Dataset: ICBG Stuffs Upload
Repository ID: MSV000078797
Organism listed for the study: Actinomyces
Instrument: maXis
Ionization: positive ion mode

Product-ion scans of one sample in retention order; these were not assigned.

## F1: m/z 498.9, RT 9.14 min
76.0;22
91.0;61
141.0;29
158.0;34
159.0;100
160.0;22
162.9;26
223.8;23
226.9;71
230.9;23
251.1;24
298.9;22
343.2;21
496.4;31

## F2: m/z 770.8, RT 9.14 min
74.4;7
159.0;63
227.0;100
228.0;7
294.9;13
298.9;8
362.9;18
363.9;10
430.9;9
465.2;9
498.9;14
519.9;7
627.6;6
770.5;7

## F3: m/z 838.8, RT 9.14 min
159.0;44
176.9;7
218.9;8
227.0;100
246.0;8
294.9;17
362.9;7
362.9;40
363.9;9
430.9;33
435.2;7
498.9;10
568.5;7
624.8;7

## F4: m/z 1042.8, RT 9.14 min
120.5;13
121.8;12
149.0;13
156.6;15
159.0;29
175.9;13
227.0;100
294.9;16
362.9;29
430.9;23
434.9;12
498.9;41
566.9;21
805.4;12

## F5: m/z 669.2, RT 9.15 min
94.2;19
127.0;21
159.0;58
197.1;18
226.9;100
227.0;18
266.0;18
307.2;18
311.3;33
329.2;37
369.1;18
465.2;18
467.3;21
471.4;18

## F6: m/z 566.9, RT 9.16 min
46.8;8
91.0;8
113.9;7
129.9;7
159.0;100
162.9;18
184.9;7
213.0;7
226.9;56
230.9;10
265.2;7
270.9;7
298.9;7
313.9;7

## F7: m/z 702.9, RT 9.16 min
141.0;6
159.0;69
227.0;100
228.0;10
242.9;7
294.9;7
298.9;8
329.2;7
362.9;16
430.9;8
670.5;7
670.9;7
699.5;8
703.1;7

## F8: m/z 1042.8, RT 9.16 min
159.0;30
227.0;100
243.0;9
294.7;10
294.9;13
294.9;9
362.9;37
430.9;37
431.9;10
447.3;8
498.9;23
538.4;9
566.9;14
634.9;10

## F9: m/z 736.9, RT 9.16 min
150.1;20
159.0;57
194.1;20
226.9;100
230.6;18
234.9;19
298.9;18
329.2;43
357.2;18
362.9;39
397.2;35
465.2;38
487.8;21
716.5;19

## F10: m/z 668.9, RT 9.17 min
135.6;17
159.0;33
200.4;19
227.0;100
230.9;18
261.9;17
266.0;17
283.3;18
362.9;19
456.3;17
502.8;18
531.7;16
648.1;17
668.5;17

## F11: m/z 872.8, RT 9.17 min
144.7;17
148.7;18
159.0;30
227.0;100
362.9;41
379.1;18
430.9;25
447.9;18
465.2;38
610.4;17
702.9;26
822.3;18
869.6;17
872.6;18

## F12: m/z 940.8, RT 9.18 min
51.8;16
159.0;25
198.0;18
227.0;100
293.1;16
294.9;17
295.1;17
329.2;27
329.3;17
330.3;30
362.9;23
386.2;16
430.9;40
669.6;16

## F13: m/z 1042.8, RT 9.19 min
47.7;13
159.0;33
227.0;100
235.6;18
294.9;50
336.7;16
362.9;57
430.9;76
431.9;15
435.9;14
460.8;14
498.9;14
566.9;15
634.9;17

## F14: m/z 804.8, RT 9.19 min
156.0;32
159.0;78
206.8;38
212.7;30
227.0;100
242.9;32
267.4;30
275.1;30
388.9;32
430.9;43
451.8;32
456.8;32
588.8;33
770.9;31

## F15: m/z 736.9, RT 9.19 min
155.0;18
159.0;94
227.0;100
271.0;19
271.1;20
299.1;19
299.9;19
362.9;21
399.8;18
430.9;20
656.8;20
657.4;18
733.5;30
737.2;20

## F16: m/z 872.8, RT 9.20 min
159.0;26
197.8;24
227.0;100
242.9;27
298.9;26
329.2;52
430.9;28
498.9;30
556.8;27
567.9;29
599.4;30
627.5;25
773.4;33
856.7;30

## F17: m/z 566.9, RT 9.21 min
81.5;8
88.5;8
91.0;13
112.4;8
143.1;7
159.0;100
162.9;12
227.0;71
230.9;7
263.1;8
320.2;7
504.4;10
547.4;7
564.4;11

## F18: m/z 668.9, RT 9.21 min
65.2;26
96.1;25
118.2;23
159.0;43
226.9;100
293.2;24
298.9;25
329.2;38
362.9;29
406.9;28
465.2;29
603.5;24
623.9;28
666.5;32

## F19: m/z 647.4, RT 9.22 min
106.9;26
109.2;30
181.1;29
226.9;100
242.9;46
245.2;34
334.9;35
348.4;26
348.9;28
382.9;35
426.0;26
431.3;42
647.4;29
647.4;32

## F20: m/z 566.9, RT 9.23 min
78.7;14
98.4;15
140.5;18
142.4;17
159.0;78
161.0;18
163.1;17
175.0;18
227.0;100
228.0;14
298.9;18
380.3;15
507.4;15
563.9;15

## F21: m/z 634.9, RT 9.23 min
129.1;15
145.6;15
159.0;56
161.0;16
215.0;16
221.0;18
226.9;100
229.0;18
261.2;15
277.1;19
279.1;16
362.9;21
366.9;16
589.4;19

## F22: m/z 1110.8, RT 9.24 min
92.7;22
226.9;100
288.9;25
294.9;25
362.9;44
423.1;21
430.9;34
498.9;28
566.9;17
634.9;22
699.1;17
800.3;19
850.8;22
874.8;17

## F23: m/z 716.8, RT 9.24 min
211.6;27
234.7;42
242.9;100
306.3;29
309.9;37
311.9;27
317.2;26
373.0;31
374.9;32
463.6;35
468.9;27
531.5;45
537.5;31
716.8;40

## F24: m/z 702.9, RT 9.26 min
91.0;21
147.0;26
152.7;20
159.0;57
166.2;20
226.2;23
227.0;100
284.3;21
356.8;19
363.2;22
391.2;21
605.5;22
700.3;23
700.7;27

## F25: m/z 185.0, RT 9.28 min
95.1;39
99.0;100
101.0;85
102.0;41
107.1;35
115.0;41
116.0;37
117.0;35
117.0;36
119.0;51
127.0;46
129.0;70
134.0;39
170.1;36

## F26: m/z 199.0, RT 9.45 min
68.9;32
78.8;31
95.3;37
116.9;33
129.0;35
134.9;34
141.0;63
150.9;33
153.0;33
157.0;100
159.0;57
165.0;32
175.0;32
177.0;44

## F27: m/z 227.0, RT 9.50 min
100.9;51
117.9;67
122.0;59
130.8;67
132.9;63
135.9;58
143.9;57
145.9;49
157.0;79
158.9;100
160.9;59
178.4;67
179.0;49
184.9;66

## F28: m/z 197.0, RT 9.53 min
46.3;38
56.0;39
107.0;34
121.0;33
123.0;34
131.9;34
133.4;38
157.0;100
157.0;70
158.9;47
162.9;34
165.0;34
175.0;63
186.9;39

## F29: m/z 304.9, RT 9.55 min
66.1;36
181.9;49
203.9;41
206.9;57
227.9;100
228.9;37
237.9;38
245.9;52
247.9;36
250.9;45
251.4;43
254.9;45
255.0;47
263.9;97

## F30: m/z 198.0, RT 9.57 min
46.3;32
121.0;100
123.4;33
128.9;37
134.9;39
139.0;37
140.0;34
141.0;44
141.0;35
151.0;31
157.0;55
158.0;33
175.0;54
177.0;57

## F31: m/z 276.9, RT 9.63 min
89.5;34
114.8;30
134.9;28
160.9;37
167.9;31
198.9;90
199.9;55
200.9;28
201.9;29
202.9;29
208.0;29
213.9;46
217.0;28
235.0;100

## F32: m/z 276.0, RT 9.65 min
100.2;30
159.3;26
167.9;54
168.9;29
171.0;28
179.9;29
180.9;42
185.9;35
198.9;37
201.9;27
204.4;27
216.9;39
218.9;34
234.9;100

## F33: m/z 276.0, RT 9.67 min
58.6;34
149.9;50
168.9;41
169.4;34
180.9;46
183.9;52
185.9;71
186.9;33
198.9;40
216.9;55
235.0;100
236.0;46
252.9;34
253.0;35

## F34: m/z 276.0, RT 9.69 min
94.2;38
104.3;32
149.1;41
168.9;40
181.0;32
194.9;34
195.9;32
198.9;57
203.9;30
216.9;57
235.0;100
236.0;65
236.0;30
237.0;37

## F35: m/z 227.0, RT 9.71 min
115.0;36
129.0;51
137.0;38
142.9;39
147.4;41
156.4;39
157.0;100
167.0;73
175.0;36
178.4;48
186.0;44
187.4;38
193.9;41
196.5;49

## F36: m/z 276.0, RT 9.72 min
123.1;25
165.9;33
167.9;54
168.9;26
183.9;36
183.9;24
185.9;32
186.9;27
198.9;68
199.0;24
213.9;29
216.9;100
235.0;61
252.9;31

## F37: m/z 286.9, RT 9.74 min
132.9;27
164.9;23
173.6;25
198.9;26
200.9;30
207.4;24
208.4;23
215.9;26
216.9;100
224.9;25
234.9;33
236.4;25
246.9;24
264.9;27

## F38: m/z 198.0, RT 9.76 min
107.0;21
121.0;59
122.9;100
131.9;27
139.0;33
140.1;19
141.0;29
148.9;23
157.0;65
159.0;34
160.0;18
164.0;19
175.0;70
177.0;21

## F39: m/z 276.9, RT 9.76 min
117.2;27
160.9;44
161.4;23
162.5;23
165.9;39
167.9;28
181.0;25
183.9;77
193.9;24
198.9;38
201.9;34
203.9;30
234.9;100
252.0;28

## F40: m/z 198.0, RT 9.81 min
57.2;21
110.8;18
121.0;56
125.0;17
139.0;100
139.9;19
141.0;44
151.0;19
157.0;45
158.0;28
158.2;22
159.0;41
169.0;20
175.0;65

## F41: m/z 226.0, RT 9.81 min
76.9;32
100.9;38
105.0;33
128.4;35
128.7;30
148.9;33
157.0;63
159.0;44
165.4;38
175.0;67
177.0;40
183.4;39
185.0;100
208.9;37

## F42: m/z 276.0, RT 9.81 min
57.9;21
58.0;18
59.4;18
100.2;18
139.0;19
167.9;30
168.9;24
168.9;40
170.9;18
180.9;19
198.9;100
216.9;38
235.0;67
245.4;18

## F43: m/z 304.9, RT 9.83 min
86.1;26
91.3;29
127.0;29
132.9;31
144.3;40
227.9;63
234.1;35
237.9;79
243.9;28
245.9;62
246.9;41
263.9;100
277.4;37
286.9;28

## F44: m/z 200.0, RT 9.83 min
98.8;32
111.0;35
132.0;34
138.9;60
139.0;91
141.0;83
157.0;71
158.0;43
159.0;69
167.0;34
175.0;100
176.0;32
177.0;73
179.0;35

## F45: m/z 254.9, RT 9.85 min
87.0;20
129.0;21
173.0;23
183.9;20
185.9;23
191.9;23
196.9;22
200.9;20
201.9;20
216.9;68
234.9;100
236.0;51
249.9;20
253.0;21

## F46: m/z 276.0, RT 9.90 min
106.5;25
158.9;31
165.9;25
178.9;24
180.8;27
180.9;24
183.9;57
192.9;24
198.9;87
212.9;31
216.9;91
218.9;24
235.0;100
253.0;28

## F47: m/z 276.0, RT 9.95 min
150.9;39
167.9;35
169.0;26
178.9;26
180.9;39
183.9;50
194.9;29
198.9;71
201.9;30
213.9;41
216.9;43
218.9;42
235.0;100
242.5;27

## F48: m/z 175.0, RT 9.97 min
50.5;43
116.9;54
120.9;45
123.0;34
134.0;50
134.9;42
135.1;43
136.9;39
139.0;50
139.0;50
157.0;38
157.0;33
158.0;41
175.0;100

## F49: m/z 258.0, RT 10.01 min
54.0;31
57.5;36
116.9;28
147.9;35
170.3;30
198.9;52
199.4;30
200.9;49
204.0;29
208.4;30
216.9;93
228.9;32
234.9;100
252.9;41
